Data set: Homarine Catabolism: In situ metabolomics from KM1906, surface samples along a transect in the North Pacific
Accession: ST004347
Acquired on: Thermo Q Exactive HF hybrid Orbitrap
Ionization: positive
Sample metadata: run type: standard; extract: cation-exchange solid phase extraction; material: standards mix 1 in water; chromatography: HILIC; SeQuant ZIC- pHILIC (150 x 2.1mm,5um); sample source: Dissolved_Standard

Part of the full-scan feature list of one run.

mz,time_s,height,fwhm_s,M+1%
115.087,255,6.0e4,14,-
399.109,256,2.2e4,6,-
207.018,257,5.4e4,41,-
73.077,257,4.0e4,7,-
101.071,257,3.4e4,14,-
111.056,257,2.7e4,14,-
67.042,259,4.2e4,24,-
335.979,259,3.7e4,75,-
234.186,259,2.9e4,196,-
187.127,259,2.8e4,13,-
158.137,260,4.8e4,10,-
84.058,260,3.4e4,19,-
101.108,261,5.6e4,18,-
290.269,261,4.9e4,14,-
231.245,261,3.4e4,10,-
473.113,261,2.7e4,5,-
109.102,261,2.5e4,8,-
313.997,262,4.3e4,166,-
144.138,262,4.2e4,23,-
91.042,262,3.8e4,10,-
71.069,262,2.3e4,18,-
420.332,263,3.8e4,15,-
149.117,263,3.0e4,5,-
103.087,264,4.0e4,14,-
231.970,265,3.8e4,8,-
93.045,265,3.6e4,15,-
210.197,266,7.5e4,215,-
189.114,266,4.7e4,45,-
208.128,266,4.3e4,37,-
232.416,266,3.7e4,15,-
206.140,266,3.0e4,11,-
86.032,266,2.3e4,14,-
340.148,267,4.8e4,46,-
212.033,267,4.1e4,35,-
168.946,267,4.1e4,28,-
230.248,268,5.8e4,90,-
248.163,268,4.8e4,17,-
354.051,268,3.9e4,8,-
231.238,270,1.1e5,26,-
233.112,270,5.9e4,15,-
203.103,270,5.2e4,10,-
73.085,270,3.8e4,11,-
184.170,271,5.3e4,272,-
285.200,271,5.2e4,38,-
163.076,272,4.2e4,14,-
170.027,272,3.9e4,10,-
112.062,273,7.0e4,24,-
125.091,273,5.9e4,160,-
96.045,274,3.4e4,15,-
98.072,275,9.5e4,95,-
137.068,275,6.6e4,5,-
144.928,275,6.5e4,21,-
139.018,275,4.7e4,19,-
241.155,276,7.9e4,209,-
143.154,276,5.6e4,98,-
105.045,276,4.7e4,5,-
318.028,276,4.6e4,42,-
138.069,277,6.3e4,12,-
256.264,277,6.2e4,23,-
128.144,277,5.7e4,8,-
392.288,277,5.1e4,28,-
89.072,277,3.5e4,4,-
358.202,278,7.5e4,52,-
251.992,278,5.4e4,50,-
84.081,278,4.2e4,11,-
136.475,279,5.1e4,4,-
708.512,279,4.5e4,10,-
97.085,279,4.4e4,11,-
91.030,280,8.5e4,100,-
177.055,280,4.6e4,26,-
273.127,281,4.7e4,8,-
233.077,282,1.1e5,24,-
109.051,282,6.1e4,29,-
227.289,283,8.3e4,30,-
135.650,284,6.6e4,23,-
215.088,284,4.7e4,10,-
105.045,285,5.4e4,10,-
115.095,286,4.2e4,6,-
94.040,287,4.2e4,13,-
160.062,288,8.7e4,26,-
347.150,288,6.6e4,20,-
82.053,288,5.5e4,33,-
285.200,288,5.4e4,11,-
74.061,288,4.3e4,13,-
101.071,288,3.6e4,8,-
432.103,289,5.3e4,15,-
158.044,289,3.8e4,9,-
400.888,289,3.9e4,13,-
138.069,290,7.7e4,12,-
172.153,291,3.6e4,5,-
349.144,292,9.4e4,30,-
125.108,293,4.5e4,5,-
227.283,294,6.4e4,27,-
105.045,296,5.1e4,8,-
226.053,296,3.3e4,11,-
93.045,297,4.1e4,26,-
250.124,298,8.5e4,22,-
215.088,299,4.5e4,7,-
193.002,299,4.3e4,28,-
424.264,299,4.9e4,62,-
